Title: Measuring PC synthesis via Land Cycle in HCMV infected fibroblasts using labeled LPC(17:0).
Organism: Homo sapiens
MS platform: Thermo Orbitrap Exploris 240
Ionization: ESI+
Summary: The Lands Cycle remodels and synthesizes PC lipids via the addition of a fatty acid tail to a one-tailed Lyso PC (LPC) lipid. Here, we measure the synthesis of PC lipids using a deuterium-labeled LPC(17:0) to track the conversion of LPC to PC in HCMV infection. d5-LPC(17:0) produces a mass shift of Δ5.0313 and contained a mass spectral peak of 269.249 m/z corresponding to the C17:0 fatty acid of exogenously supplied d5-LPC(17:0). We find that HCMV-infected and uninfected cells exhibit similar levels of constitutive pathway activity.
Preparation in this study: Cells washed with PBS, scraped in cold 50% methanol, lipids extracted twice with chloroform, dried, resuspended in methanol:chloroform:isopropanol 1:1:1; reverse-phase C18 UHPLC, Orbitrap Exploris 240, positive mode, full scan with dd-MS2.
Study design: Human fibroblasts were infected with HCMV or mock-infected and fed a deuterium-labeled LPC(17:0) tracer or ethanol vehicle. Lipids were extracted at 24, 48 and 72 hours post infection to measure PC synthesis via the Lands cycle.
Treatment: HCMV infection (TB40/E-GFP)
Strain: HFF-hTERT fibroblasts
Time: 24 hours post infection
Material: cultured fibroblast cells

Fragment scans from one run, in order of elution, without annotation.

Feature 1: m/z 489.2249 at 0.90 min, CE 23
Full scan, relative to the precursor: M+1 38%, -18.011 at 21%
  59.084|807
  59.984|660
  74.877|907
  74.948|758
  94.933|772
  108.884|708
  120.084|834
  126.092|733
  161.844|751
  176.043|763
  221.271|1000
  409.369|832
  414.880|905

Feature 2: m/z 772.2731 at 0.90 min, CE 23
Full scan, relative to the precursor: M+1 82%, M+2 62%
  109.939|969
  154.013|978
  280.708|1000
  320.718|936
  495.942|954

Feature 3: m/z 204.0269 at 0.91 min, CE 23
  60.974|133
  89.066|145
  135.957|137
  175.160|129
  204.027|1000

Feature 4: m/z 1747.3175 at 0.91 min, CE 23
  242.944|765
  310.093|676
  375.719|764
  418.100|814
  644.300|845
  668.852|826
  766.530|831
  899.081|966
  947.116|818
  1718.168|1000

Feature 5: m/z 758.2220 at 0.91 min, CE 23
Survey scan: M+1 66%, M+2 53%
  80.948|42
  149.045|93
  167.055|86
  221.084|182
  225.044|94
  239.095|183
  256.996|38
  281.051|256
  295.104|51
  299.062|1000
  341.020|45
  341.990|46
  355.070|269
  359.028|291
  385.375|40
  415.036|360
  429.089|554
  463.492|43
  503.107|458
  642.301|44
  685.487|44
  758.218|56

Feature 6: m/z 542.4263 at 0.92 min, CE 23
  63.062|776
  99.080|781
  105.992|697
  176.908|781
  181.172|707
  460.079|1000

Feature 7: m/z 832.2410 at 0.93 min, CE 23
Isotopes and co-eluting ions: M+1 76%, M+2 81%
  89.905|70
  105.121|66
  183.963|72
  221.085|137
  239.095|107
  276.070|78
  281.051|104
  295.103|71
  299.062|320
  355.070|1000
  415.037|154
  429.090|84
  443.047|68
  493.706|82

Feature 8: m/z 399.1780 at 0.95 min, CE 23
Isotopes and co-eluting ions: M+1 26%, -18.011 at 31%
  68.991|27
  91.012|28
  264.804|29
  399.178|1000

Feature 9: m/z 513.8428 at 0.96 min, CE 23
  210.115|787
  216.044|1000
  285.082|747
  429.108|807
  503.748|966

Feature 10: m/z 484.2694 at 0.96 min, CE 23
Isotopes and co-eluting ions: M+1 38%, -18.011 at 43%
  64.058|644
  201.175|656
  301.170|645
  484.275|1000

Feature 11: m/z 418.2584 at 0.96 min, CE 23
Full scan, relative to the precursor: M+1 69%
  57.822|768
  62.404|862
  90.641|900
  101.749|775
  203.290|1000
  418.257|822

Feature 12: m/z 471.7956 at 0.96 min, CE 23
  52.978|1000
  55.237|939
  86.454|900
  109.302|771
  137.359|907
  227.933|843
  396.534|915

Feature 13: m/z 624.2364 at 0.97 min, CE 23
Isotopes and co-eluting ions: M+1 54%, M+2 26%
  79.919|1000
  105.852|863
  147.914|956
  595.362|953

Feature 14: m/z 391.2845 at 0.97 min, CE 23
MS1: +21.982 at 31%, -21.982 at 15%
  53.923|1000
  144.018|956
  155.041|938
  330.867|918

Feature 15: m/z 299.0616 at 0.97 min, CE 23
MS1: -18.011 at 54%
  87.942|447
  136.133|410
  141.975|472
  159.019|449
  198.034|500
  213.011|413
  299.062|1000

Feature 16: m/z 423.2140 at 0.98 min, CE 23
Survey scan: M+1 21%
  102.864|79
  236.272|77
  393.433|98
  393.468|82
  423.214|1000

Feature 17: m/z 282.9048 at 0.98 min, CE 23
  58.218|894
  65.873|789
  73.667|752
  75.459|819
  77.370|829
  78.772|1000
  86.590|842
  118.456|854
  224.148|942

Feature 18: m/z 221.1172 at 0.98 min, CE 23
  73.068|59
  90.977|209
  149.097|52
  161.884|56
  178.964|61
  204.029|54
  221.117|1000

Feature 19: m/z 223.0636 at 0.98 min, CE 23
  70.102|155
  84.072|154
  140.134|186
  140.988|142
  194.243|150
  223.064|1000

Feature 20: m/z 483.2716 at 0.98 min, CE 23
  228.254|190
  300.310|190
  329.707|176
  427.206|179
  483.273|1000

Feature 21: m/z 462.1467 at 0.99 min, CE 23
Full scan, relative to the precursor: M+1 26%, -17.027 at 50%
  50.739|1000
  52.109|844
  60.792|790
  75.501|846
  84.894|770
  210.074|892
  240.457|806
  406.050|976

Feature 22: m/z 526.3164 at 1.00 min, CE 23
  61.885|914
  82.087|829
  452.505|1000
  483.878|993

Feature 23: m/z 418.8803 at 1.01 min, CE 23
  70.000|885
  144.840|842
  350.893|959
  399.389|1000

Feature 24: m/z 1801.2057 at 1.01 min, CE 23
  245.447|883
  331.937|819
  429.729|833
  439.897|919
  658.544|946
  851.422|1000
  1031.167|950
  1743.364|896

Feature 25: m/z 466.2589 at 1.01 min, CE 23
  54.948|717
  85.053|806
  87.997|776
  92.990|789
  298.792|1000
  345.699|749
  350.144|692
  411.975|775

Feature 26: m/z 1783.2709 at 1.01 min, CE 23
  166.160|808
  176.891|1000
  349.057|904
  405.021|931
  427.278|863
  461.142|924
  461.279|886
  926.089|910

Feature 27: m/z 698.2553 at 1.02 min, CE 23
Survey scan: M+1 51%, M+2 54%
  87.990|376
  170.122|483
  221.084|626
  239.095|758
  295.103|1000
  303.900|425
  369.122|474
  639.235|448

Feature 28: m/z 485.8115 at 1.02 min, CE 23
  61.055|946
  194.969|1000
  279.841|1000
  392.413|963
  430.300|914

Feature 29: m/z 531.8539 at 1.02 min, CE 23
  196.129|851
  199.785|958
  374.429|1000

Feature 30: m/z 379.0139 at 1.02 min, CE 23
  186.784|737
  232.942|878
  241.031|1000
  313.293|1000
  364.201|910

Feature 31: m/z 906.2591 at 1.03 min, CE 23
  107.967|489
  231.984|473
  316.955|490
  355.071|1000
  429.088|517
  511.369|577
  606.097|557
  690.987|499
  859.095|565

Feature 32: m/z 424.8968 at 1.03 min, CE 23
  56.040|443
  116.884|459
  141.013|499
  168.206|565
  176.028|452
  199.828|508
  202.066|1000
  306.192|486

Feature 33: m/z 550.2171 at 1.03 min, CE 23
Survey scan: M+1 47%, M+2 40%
  68.894|934
  82.877|945
  109.080|876
  116.023|916
  130.141|1000
  174.856|946
  451.084|932
  532.223|943

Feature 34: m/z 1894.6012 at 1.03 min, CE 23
  156.434|897
  208.811|853
  286.942|911
  405.248|882
  1096.790|823
  1268.380|1000

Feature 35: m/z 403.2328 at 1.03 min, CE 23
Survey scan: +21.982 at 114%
  53.953|499
  73.874|558
  106.057|480
  147.132|495
  205.023|1000

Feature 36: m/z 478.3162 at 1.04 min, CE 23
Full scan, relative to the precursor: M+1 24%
  51.072|805
  76.026|1000
  236.959|820
  327.021|968
  353.336|821
  365.026|866

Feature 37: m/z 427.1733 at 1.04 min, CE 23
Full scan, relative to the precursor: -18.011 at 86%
  207.109|191
  231.848|168
  282.249|174
  345.274|168
  370.820|179
  374.419|156
  427.174|1000

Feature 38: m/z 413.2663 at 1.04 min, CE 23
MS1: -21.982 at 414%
  105.958|166
  111.999|152
  172.117|182
  195.969|151
  275.858|151
  379.821|174
  413.266|1000

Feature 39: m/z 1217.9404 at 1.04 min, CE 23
  132.089|904
  327.244|865
  734.793|864
  752.077|883
  995.948|1000

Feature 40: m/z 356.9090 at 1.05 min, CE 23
  73.047|607
  119.108|548
  235.907|543
  287.007|1000
  292.889|500
  317.713|516
